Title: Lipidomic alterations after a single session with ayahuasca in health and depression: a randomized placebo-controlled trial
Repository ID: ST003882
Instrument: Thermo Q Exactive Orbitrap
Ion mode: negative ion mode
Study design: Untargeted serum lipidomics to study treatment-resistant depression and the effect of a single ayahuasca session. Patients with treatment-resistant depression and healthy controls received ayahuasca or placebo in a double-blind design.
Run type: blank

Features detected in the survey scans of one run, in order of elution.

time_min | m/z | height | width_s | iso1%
8.50 | 270.2522 | 2.5e5 | 17 | -
8.50 | 329.1605 | 2.2e5 | 17 | -
8.50 | 141.0613 | 1.9e5 | 78 | -
8.50 | 201.0769 | 1.8e5 | 23 | -
8.50 | 543.3030 | 1.7e5 | 12 | -
8.50 | 341.1962 | 1.2e5 | 4 | -
8.51 | 466.2819 | 4.1e5 | 21 | -
8.51 | 431.0299 | 2.0e5 | 9 | -
8.51 | 625.2865 | 1.9e5 | 6 | -
8.51 | 146.9690 | 1.9e5 | 17 | -
8.51 | 593.5153 | 1.5e5 | 12 | -
8.51 | 330.8928 | 1.3e5 | 8 | -
8.51 | 197.9632 | 1.3e5 | 9 | -
8.51 | 291.0077 | 1.3e5 | 12 | -
8.51 | 300.2627 | 1.1e5 | 10 | -
8.52 | 137.0274 | 4.2e5 | 14 | -
8.52 | 535.4720 | 2.0e5 | 16 | -
8.52 | 331.1399 | 1.7e5 | 6 | -
8.52 | 371.2080 | 1.6e5 | 7 | -
8.52 | 466.4334 | 1.5e5 | 5 | -
8.52 | 186.1136 | 1.3e5 | 11 | -
8.52 | 351.2516 | 1.2e5 | 6 | -
8.54 | 565.2679 | 3.1e5 | 34 | -
8.55 | 687.5722 | 3.6e5 | 24 | -
8.55 | 487.2897 | 3.3e5 | 54 | -
8.55 | 228.0454 | 2.6e5 | 40 | -
8.55 | 354.0142 | 1.8e5 | 7 | -
8.55 | 437.0255 | 1.8e5 | 10 | -
8.55 | 597.2550 | 1.5e5 | 20 | -
8.55 | 224.9929 | 1.5e5 | 13 | -
8.55 | 390.2958 | 1.4e5 | 25 | -
8.56 | 101.0608 | 2.0e5 | 112 | -
8.56 | 200.1737 | 1.9e5 | 52 | -
8.56 | 343.1759 | 1.5e5 | 14 | -
8.56 | 113.9889 | 1.2e5 | 6 | -
8.57 | 391.3161 | 3.8e5 | 12 | -
8.57 | 211.1340 | 2.1e5 | 40 | -
8.57 | 663.5292 | 1.9e5 | 25 | -
8.57 | 853.5353 | 1.6e5 | 4 | -
8.57 | 519.3493 | 1.5e5 | 9 | -
